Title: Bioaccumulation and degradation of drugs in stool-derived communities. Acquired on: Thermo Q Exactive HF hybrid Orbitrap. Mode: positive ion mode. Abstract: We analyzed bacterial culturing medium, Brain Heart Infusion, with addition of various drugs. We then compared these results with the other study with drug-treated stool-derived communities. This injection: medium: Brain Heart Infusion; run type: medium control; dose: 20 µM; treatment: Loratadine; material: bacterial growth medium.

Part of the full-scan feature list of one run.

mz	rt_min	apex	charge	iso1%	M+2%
216.9058	1.32	3.1e5	-	-	-
342.2025	1.33	4.3e6	1	19	-
241.1547	1.33	1.9e6	1	14	-
223.1441	1.33	1.8e6	1	10	-
181.1336	1.33	1.7e6	-	-	-
251.1027	1.33	6.7e5	-	-	-
338.3418	1.33	4.9e5	-	-	-
168.0478	1.33	4.8e5	-	-	-
167.0638	1.33	4.2e5	-	-	-
233.1285	1.33	3.6e5	-	-	-
259.0013	1.33	3.1e5	-	-	-
316.1867	1.33	1.3e6	1	18	-
446.1958	1.33	1.2e6	-	-	-
338.1689	1.33	4.7e5	-	-	-
218.9037	1.33	3.5e5	-	-	-
537.5356	1.34	4.7e5	-	-	-
387.2603	1.34	3.4e5	-	-	-
286.1761	1.34	3.4e5	-	-	-
263.1052	1.34	3.2e5	-	-	-
159.0918	1.35	5.2e5	-	-	-
108.0811	1.35	2.9e5	-	-	-
90.0553	1.36	2.3e6	-	-	-
252.1092	1.37	3.9e6	-	-	-
125.1075	1.37	7.7e5	-	-	-
184.0969	1.37	5.9e5	-	-	-
180.0880	1.37	5.2e5	-	-	-
364.1849	1.37	4.8e5	-	-	-
223.1078	1.37	3.1e5	-	-	-
201.1023	1.37	1.9e6	1	19	-
201.1234	1.37	1.5e6	-	-	-
136.0619	1.37	8.7e5	-	-	-
169.1336	1.37	7.7e5	-	-	-
271.1654	1.37	5.8e5	-	-	-
257.1133	1.37	5.1e5	-	-	-
268.1449	1.37	3.5e5	-	-	-
288.1960	1.37	3.3e5	-	-	-
161.0921	1.38	2.6e6	1	8	-
197.0921	1.38	1.1e6	-	-	-
249.0845	1.38	9.2e5	-	-	-
115.0868	1.38	7.3e5	-	-	-
136.0951	1.38	6.2e5	-	-	-
172.0969	1.38	6.0e5	-	-	-
253.1911	1.38	4.6e5	-	-	-
60.0450	1.39	2.7e6	-	-	-
190.1074	1.39	1.5e6	1	8	-
253.1123	1.39	3.3e5	-	-	-
322.0486	1.39	1.6e6	1	16	-
397.2448	1.39	8.4e5	1	34	-
507.1176	1.39	6.1e5	-	-	-
453.2707	1.39	3.3e5	-	-	-
143.0816	1.40	4.6e5	-	-	-
194.1540	1.41	1.9e6	-	-	-
250.0590	1.41	7.7e5	-	-	-
222.0873	1.41	4.8e5	-	-	-
273.1599	1.41	4.3e5	-	-	-
255.1340	1.41	3.8e5	-	-	-
232.1190	1.41	3.7e5	-	-	-
492.1179	1.41	9.6e5	-	-	-
263.1504	1.41	5.2e5	-	-	-
363.0750	1.41	3.3e5	-	-	-
279.1340	1.41	3.1e5	-	-	-
254.1025	1.41	2.9e5	-	-	-
195.0765	1.42	4.4e6	-	-	-
316.1293	1.42	1.3e6	-	-	-
449.2373	1.42	9.8e5	1	24	-
128.0820	1.43	2.7e6	-	-	-
435.2216	1.43	1.5e6	1	21	-
193.1336	1.43	8.7e5	-	-	-
142.0975	1.43	7.2e5	-	-	-
451.1957	1.43	3.3e5	-	-	-
125.0711	1.44	4.2e6	-	-	-
197.1730	1.44	2.5e6	-	-	-
214.1076	1.44	5.0e5	-	-	-
445.1809	1.44	4.4e5	-	-	-
390.2023	1.44	4.2e5	-	-	-
413.2396	1.44	1.5e6	-	-	-
246.1125	1.44	1.0e6	-	-	-
311.0738	1.45	3.8e5	-	-	-
213.1003	1.46	6.8e5	-	-	-
299.0326	1.46	4.1e5	-	-	-
128.0455	1.46	3.2e5	-	-	-
312.0278	1.46	1.1e6	1	14	-
383.1522	1.46	7.3e5	-	-	-
430.2667	1.46	5.4e5	-	-	-
196.0799	1.46	3.7e5	-	-	-
215.1024	1.47	1.6e6	1	12	13
267.0775	1.47	1.1e6	-	-	-
110.0352	1.47	8.5e5	-	-	-
240.0842	1.47	5.2e5	-	-	-
307.1500	1.47	4.7e5	-	-	-
353.0544	1.47	3.5e5	-	-	-
218.1024	1.48	3.9e6	1	10	-
206.0458	1.48	1.9e6	-	-	-
248.1023	1.48	1.1e6	1	14	-
127.0616	1.48	7.2e5	-	-	-
207.1241	1.48	6.5e5	-	-	-
158.1540	1.48	5.5e5	-	-	-
177.1023	1.48	3.1e5	-	-	-
200.0918	1.48	1.1e6	1	15	-
225.1598	1.48	1.0e6	-	-	-
